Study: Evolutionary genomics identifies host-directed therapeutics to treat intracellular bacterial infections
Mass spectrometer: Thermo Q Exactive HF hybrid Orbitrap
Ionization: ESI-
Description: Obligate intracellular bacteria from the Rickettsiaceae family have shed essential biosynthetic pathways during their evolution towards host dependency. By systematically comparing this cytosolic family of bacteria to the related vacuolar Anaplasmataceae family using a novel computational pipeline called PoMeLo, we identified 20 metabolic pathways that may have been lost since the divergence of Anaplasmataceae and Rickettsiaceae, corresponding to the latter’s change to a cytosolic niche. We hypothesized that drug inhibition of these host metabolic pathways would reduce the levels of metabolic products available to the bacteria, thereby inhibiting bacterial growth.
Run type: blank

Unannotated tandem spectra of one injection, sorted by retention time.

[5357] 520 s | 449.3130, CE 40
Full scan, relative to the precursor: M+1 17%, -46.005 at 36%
30-100%: m/z 208.0318; 216.9978; 259.8300; 301.7869; 306.7196; 370.9635; 387.9144

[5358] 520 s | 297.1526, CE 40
30-100%: m/z 183.0112; 297.1527

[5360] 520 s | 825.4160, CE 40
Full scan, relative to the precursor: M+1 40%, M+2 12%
30-100%: m/z 61.9871

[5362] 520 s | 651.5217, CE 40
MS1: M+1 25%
30-100%: m/z 59.0127; 214.2617; 301.7910; 399.3472; 518.5321
10-30%: m/z 133.0477

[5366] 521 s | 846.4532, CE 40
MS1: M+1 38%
30-100%: m/z 83.0243; 138.0718; 301.8051; 350.0819

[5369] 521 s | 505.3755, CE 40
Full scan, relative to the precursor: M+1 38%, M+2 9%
30-100%: m/z 59.0126
10-30%: m/z 301.7928
0-10%: m/z 108.0055; 387.0785; 445.3507

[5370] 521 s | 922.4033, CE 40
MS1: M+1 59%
30-100%: m/z 115.9194; 301.7965
10-30%: m/z 72.8817; 104.8609; 128.0603; 158.9749; 275.8191; 784.0109; 841.5767

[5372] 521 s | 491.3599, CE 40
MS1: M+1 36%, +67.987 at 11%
30-100%: m/z 55.4948; 105.7383; 213.7235; 301.7903; 416.1259

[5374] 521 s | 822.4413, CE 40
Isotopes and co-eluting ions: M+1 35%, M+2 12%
30-100%: m/z 59.0125; 61.9871
10-30%: m/z 301.7957
0-10%: m/z 82.8981; 115.8971; 196.9132; 419.0372; 475.0075; 549.5970

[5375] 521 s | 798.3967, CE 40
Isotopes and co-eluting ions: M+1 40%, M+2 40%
30-100%: m/z 61.9873; 206.8481; 298.7106; 301.7745; 301.8055; 330.0808; 663.8480; 683.2610; 698.4077

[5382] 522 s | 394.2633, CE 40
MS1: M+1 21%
30-100%: m/z 61.9871
10-30%: m/z 57.8886; 59.0129; 147.1921; 186.9448; 203.9241; 294.9109; 301.7769; 312.1691

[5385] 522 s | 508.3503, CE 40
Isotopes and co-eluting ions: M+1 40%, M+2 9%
30-100%: m/z 61.9873; 301.7798
10-30%: m/z 54.2305; 56.0890; 454.0788
